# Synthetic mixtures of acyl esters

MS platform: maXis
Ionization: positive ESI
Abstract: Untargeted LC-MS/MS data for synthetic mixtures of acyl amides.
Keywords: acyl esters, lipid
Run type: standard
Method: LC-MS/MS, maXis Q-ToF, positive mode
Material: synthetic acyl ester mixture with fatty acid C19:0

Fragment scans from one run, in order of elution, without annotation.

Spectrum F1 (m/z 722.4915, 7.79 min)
m=495.2651 i=38; m=496.2700 i=11; m=551.3294 i=39; m=552.3318 i=15; m=607.3896 i=34; m=608.3958 i=15; m=663.4540 i=27; m=664.4554 i=10; m=685.4357 i=100; m=686.4404 i=18

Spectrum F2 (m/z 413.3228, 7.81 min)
m=165.0932 i=5; m=197.0771 i=8; m=209.0782 i=12; m=223.0905 i=6; m=237.1155 i=5; m=411.2013 i=5; m=413.3231 i=100

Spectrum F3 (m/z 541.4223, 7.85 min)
m=177.0734 i=4; m=181.0839 i=6; m=193.0816 i=5; m=209.0789 i=9; m=243.1331 i=8; m=265.1083 i=4; m=343.2587 i=100; m=344.2644 i=23; m=357.2728 i=5; m=541.4200 i=12

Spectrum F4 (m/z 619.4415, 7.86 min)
m=235.1339 i=4; m=329.1579 i=4; m=413.9840 i=3; m=455.9901 i=3; m=477.9870 i=6; m=540.0048 i=11; m=558.0220 i=3; m=617.4293 i=5; m=617.4792 i=9; m=619.4377 i=100

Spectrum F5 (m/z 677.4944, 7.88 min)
m=251.1258 i=3; m=265.1415 i=37; m=266.1358 i=4; m=343.2580 i=4; m=379.2083 i=24; m=380.2118 i=4; m=435.3437 i=7; m=549.4107 i=9; m=550.4138 i=6; m=677.4933 i=100

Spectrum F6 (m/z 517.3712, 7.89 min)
m=183.0618 i=3; m=293.1362 i=3; m=461.3223 i=3; m=515.3534 i=7; m=515.4441 i=5; m=517.3730 i=100

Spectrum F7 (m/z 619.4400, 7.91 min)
m=321.1991 i=3; m=393.9656 i=3; m=415.9766 i=3; m=463.3787 i=6; m=477.9864 i=3; m=540.0085 i=16; m=558.0139 i=3; m=617.4240 i=5; m=617.4734 i=9; m=619.4405 i=100

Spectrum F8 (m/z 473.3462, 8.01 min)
m=197.0766 i=3; m=471.3258 i=4; m=473.3469 i=100

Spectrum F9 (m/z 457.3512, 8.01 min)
m=163.0762 i=4; m=181.0828 i=4; m=195.0982 i=3; m=197.0799 i=4; m=249.1118 i=3; m=253.0995 i=5; m=255.1174 i=3; m=457.3516 i=100

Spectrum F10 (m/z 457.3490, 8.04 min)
m=163.0703 i=5; m=181.0795 i=6; m=195.0984 i=5; m=237.1141 i=4; m=267.1208 i=5; m=457.3511 i=100

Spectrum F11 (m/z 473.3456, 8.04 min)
m=197.0773 i=3; m=209.0813 i=6; m=237.1089 i=4; m=471.3344 i=6; m=473.3434 i=100

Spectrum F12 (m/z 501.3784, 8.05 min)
m=153.0503 i=3; m=181.0839 i=7; m=193.0840 i=4; m=197.0779 i=3; m=237.1060 i=3; m=238.1149 i=4; m=251.1167 i=3; m=255.1207 i=4; m=499.3745 i=3; m=501.3773 i=100

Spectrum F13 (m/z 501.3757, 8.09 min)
m=181.0842 i=4; m=197.0750 i=4; m=251.1245 i=4; m=253.1037 i=5; m=289.1430 i=3; m=499.2561 i=6; m=501.3744 i=100

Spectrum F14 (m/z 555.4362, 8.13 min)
m=181.0802 i=3; m=237.1062 i=3; m=257.1491 i=10; m=343.2591 i=100; m=344.2634 i=25; m=357.2837 i=3; m=555.4376 i=14

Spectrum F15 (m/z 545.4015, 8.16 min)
m=179.0659 i=4; m=209.0777 i=6; m=211.0925 i=3; m=294.1839 i=3; m=543.3885 i=4; m=545.4016 i=100

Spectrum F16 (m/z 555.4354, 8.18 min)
m=179.0683 i=8; m=181.0842 i=6; m=257.1507 i=10; m=267.1226 i=5; m=343.2575 i=100; m=344.2607 i=18; m=357.2759 i=6; m=365.1927 i=6; m=552.6282 i=13; m=555.4377 i=19

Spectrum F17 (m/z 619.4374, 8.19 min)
m=193.0788 i=2; m=295.1523 i=2; m=540.0039 i=8; m=616.4605 i=2; m=617.3317 i=2; m=617.4158 i=4; m=617.5232 i=3; m=619.4382 i=100

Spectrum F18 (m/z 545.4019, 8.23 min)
m=197.0761 i=4; m=237.1118 i=3; m=263.1306 i=3; m=543.3848 i=4; m=545.4026 i=100

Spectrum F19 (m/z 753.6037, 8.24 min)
m=455.3126 i=99; m=456.3144 i=25; m=457.3206 i=5; m=473.3221 i=9; m=751.5080 i=5; m=753.6017 i=100

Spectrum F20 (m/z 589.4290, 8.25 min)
m=181.0810 i=6; m=195.1002 i=6; m=237.1043 i=4; m=309.2041 i=4; m=329.1558 i=6; m=589.4283 i=100

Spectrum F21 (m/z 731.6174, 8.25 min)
m=213.1639 i=8; m=245.1526 i=19; m=319.2460 i=7; m=337.2523 i=24; m=355.2625 i=39; m=356.2668 i=7; m=397.3087 i=100; m=398.3128 i=33; m=399.3187 i=6; m=415.3161 i=7

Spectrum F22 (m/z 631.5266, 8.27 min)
m=181.0807 i=1; m=329.1554 i=1; m=333.2425 i=1; m=335.2258 i=1; m=435.3553 i=1; m=491.4074 i=1; m=589.4808 i=7; m=590.4870 i=3; m=629.4990 i=1; m=631.5272 i=100

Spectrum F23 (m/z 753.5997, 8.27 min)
m=455.3137 i=91; m=456.3176 i=23; m=457.3255 i=4; m=473.3237 i=5; m=751.5104 i=7; m=751.5936 i=3; m=753.6015 i=100

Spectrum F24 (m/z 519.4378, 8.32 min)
m=153.0521 i=3; m=193.0815 i=3; m=209.0791 i=3; m=517.3704 i=94; m=519.4388 i=100

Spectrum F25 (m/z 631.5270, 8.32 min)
m=253.1085 i=3; m=329.1548 i=3; m=335.2165 i=2; m=519.4399 i=5; m=589.4793 i=6; m=590.4818 i=3; m=629.4350 i=2; m=629.5161 i=3; m=631.5278 i=100

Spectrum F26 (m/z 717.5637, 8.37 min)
m=211.0978 i=3; m=717.5636 i=100

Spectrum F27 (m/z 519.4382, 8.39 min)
m=153.0533 i=5; m=223.0637 i=4; m=249.1177 i=4; m=517.3701 i=100; m=519.4397 i=49

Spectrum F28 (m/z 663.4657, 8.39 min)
m=253.1049 i=4; m=295.1561 i=4; m=495.2676 i=4; m=661.3425 i=5; m=661.4451 i=8; m=663.4659 i=100

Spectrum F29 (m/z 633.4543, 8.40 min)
m=177.0942 i=6; m=195.0985 i=8; m=251.0911 i=5; m=631.5215 i=21; m=633.4552 i=100

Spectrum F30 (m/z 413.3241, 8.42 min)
m=181.0821 i=5; m=193.0830 i=4; m=209.0847 i=6; m=267.1223 i=4; m=413.3236 i=100
